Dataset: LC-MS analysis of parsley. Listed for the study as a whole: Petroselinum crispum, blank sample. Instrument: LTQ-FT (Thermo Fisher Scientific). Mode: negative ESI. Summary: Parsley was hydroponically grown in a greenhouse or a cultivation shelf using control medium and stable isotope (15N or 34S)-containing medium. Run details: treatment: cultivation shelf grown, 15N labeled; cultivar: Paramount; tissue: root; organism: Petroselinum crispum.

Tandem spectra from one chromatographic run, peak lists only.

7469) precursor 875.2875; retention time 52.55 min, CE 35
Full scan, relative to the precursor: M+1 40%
-----
599.226=999
857.277=871
745.292=700
600.298=319
858.285=315
746.351=276
309.136=191
275.200=142
567.298=136
813.363=119
831.334=106
729.348=94
727.265=78
565.331=75
-----

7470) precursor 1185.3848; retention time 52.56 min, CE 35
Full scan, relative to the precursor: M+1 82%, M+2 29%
-----
855.280=999
843.388=850
395.193=509
827.352=482
873.432=403
497.158=332
437.329=326
725.161=254
485.312=205
353.083=151
683.344=124
993.434=116
1167.401=115
1023.326=78
-----

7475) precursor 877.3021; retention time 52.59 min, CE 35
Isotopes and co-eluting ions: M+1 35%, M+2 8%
-----
567.307=999
859.305=758
858.290=734
600.273=624
309.206=501
746.322=489
601.378=478
747.317=450
599.296=236
275.079=201
566.281=179
832.352=176
568.356=171
257.133=151
-----

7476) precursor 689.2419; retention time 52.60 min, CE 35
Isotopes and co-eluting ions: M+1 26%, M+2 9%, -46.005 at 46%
-----
567.308=999
671.200=884
666.903=770
645.421=734
525.498=725
526.493=644
524.564=451
523.492=429
658.519=419
527.481=392
588.404=363
309.310=323
652.730=300
563.389=258
-----

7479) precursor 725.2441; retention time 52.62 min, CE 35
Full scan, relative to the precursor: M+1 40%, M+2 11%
-----
367.231=999
339.247=71
327.140=70
223.086=58
205.001=45
-----

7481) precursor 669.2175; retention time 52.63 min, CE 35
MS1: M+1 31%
-----
311.123=999
339.274=138
327.208=92
313.152=70
651.487=55
324.207=53
625.040=48
325.277=47
309.315=46
-----

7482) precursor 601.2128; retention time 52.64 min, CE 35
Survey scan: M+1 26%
-----
519.279=999
343.311=114
457.368=103
-----

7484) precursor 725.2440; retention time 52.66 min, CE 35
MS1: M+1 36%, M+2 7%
-----
367.163=999
327.256=83
339.218=82
205.106=56
223.140=53
309.184=47
-----

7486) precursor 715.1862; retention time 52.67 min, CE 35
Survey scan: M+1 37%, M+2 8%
-----
547.360=999
271.072=300
415.281=267
565.270=227
433.176=96
579.239=70
-----

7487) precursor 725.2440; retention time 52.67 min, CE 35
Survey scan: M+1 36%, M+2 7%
-----
367.182=999
368.295=119
339.257=72
327.238=56
223.093=54
205.007=42
-----

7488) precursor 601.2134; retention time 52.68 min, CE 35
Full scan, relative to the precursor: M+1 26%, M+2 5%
-----
519.252=999
457.287=135
343.198=125
329.237=67
-----

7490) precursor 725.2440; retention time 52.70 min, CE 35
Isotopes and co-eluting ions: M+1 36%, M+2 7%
-----
367.233=999
327.217=86
339.195=69
204.971=61
223.095=57
-----

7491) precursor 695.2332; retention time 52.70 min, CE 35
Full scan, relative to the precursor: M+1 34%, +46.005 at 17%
-----
337.164=999
339.277=97
327.185=86
-----

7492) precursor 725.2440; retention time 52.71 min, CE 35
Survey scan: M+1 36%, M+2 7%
-----
367.165=999
368.280=128
339.213=72
327.273=58
223.135=54
205.122=41
-----

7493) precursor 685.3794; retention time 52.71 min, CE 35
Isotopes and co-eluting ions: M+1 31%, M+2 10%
-----
523.440=999
522.637=236
477.459=129
-----

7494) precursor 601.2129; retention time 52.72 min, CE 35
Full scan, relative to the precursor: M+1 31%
-----
519.255=999
457.276=117
343.231=114
329.250=65
583.216=57
-----

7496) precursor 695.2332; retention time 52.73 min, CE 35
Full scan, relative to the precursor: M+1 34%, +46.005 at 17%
-----
337.246=999
327.308=80
339.120=75
-----

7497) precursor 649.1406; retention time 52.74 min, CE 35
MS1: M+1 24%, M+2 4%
-----
473.356=999
589.291=267
605.257=162
631.360=147
313.116=99
607.306=74
587.539=55
-----

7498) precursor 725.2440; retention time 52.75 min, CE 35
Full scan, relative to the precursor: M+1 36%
-----
367.190=999
368.212=153
339.301=64
223.109=62
327.132=51
204.992=46
-----

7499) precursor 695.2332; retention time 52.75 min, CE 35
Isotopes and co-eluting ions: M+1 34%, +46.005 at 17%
-----
337.129=999
338.089=195
339.157=85
327.184=42
-----

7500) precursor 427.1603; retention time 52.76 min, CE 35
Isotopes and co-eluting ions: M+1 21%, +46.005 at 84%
-----
223.068=999
381.218=342
208.106=215
383.147=184
339.095=181
193.049=106
369.396=103
405.741=84
409.132=76
385.220=65
383.757=64
365.270=61
280.127=60
303.296=51
-----

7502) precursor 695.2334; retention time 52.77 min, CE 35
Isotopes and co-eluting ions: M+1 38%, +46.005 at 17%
-----
337.223=999
339.181=72
327.277=67
-----

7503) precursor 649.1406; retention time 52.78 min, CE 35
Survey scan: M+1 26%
-----
473.386=999
605.383=208
631.381=184
589.395=113
607.233=101
313.235=84
-----

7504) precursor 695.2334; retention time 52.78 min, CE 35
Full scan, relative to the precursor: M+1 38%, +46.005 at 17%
-----
337.159=999
338.150=285
339.163=99
327.101=57
-----

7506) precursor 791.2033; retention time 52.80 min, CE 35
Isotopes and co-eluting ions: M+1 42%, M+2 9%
-----
747.231=999
773.368=49
606.265=44
-----

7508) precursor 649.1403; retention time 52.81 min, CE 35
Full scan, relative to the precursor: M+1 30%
-----
473.458=999
605.306=329
631.432=193
589.361=92
313.179=75
455.325=49
-----

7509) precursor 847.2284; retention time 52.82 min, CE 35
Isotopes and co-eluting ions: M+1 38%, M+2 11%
-----
803.299=999
802.198=46
-----

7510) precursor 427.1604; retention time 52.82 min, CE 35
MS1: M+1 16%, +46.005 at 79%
-----
223.146=999
208.062=412
409.045=90
381.220=87
383.014=75
193.099=73
404.862=48
-----

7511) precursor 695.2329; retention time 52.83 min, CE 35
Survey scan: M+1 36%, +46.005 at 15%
-----
337.176=999
338.205=200
327.149=63
339.170=59
-----

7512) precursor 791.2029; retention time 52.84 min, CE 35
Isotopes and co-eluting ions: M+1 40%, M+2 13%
-----
747.264=999
546.467=131
773.084=117
588.312=72
606.232=48
-----
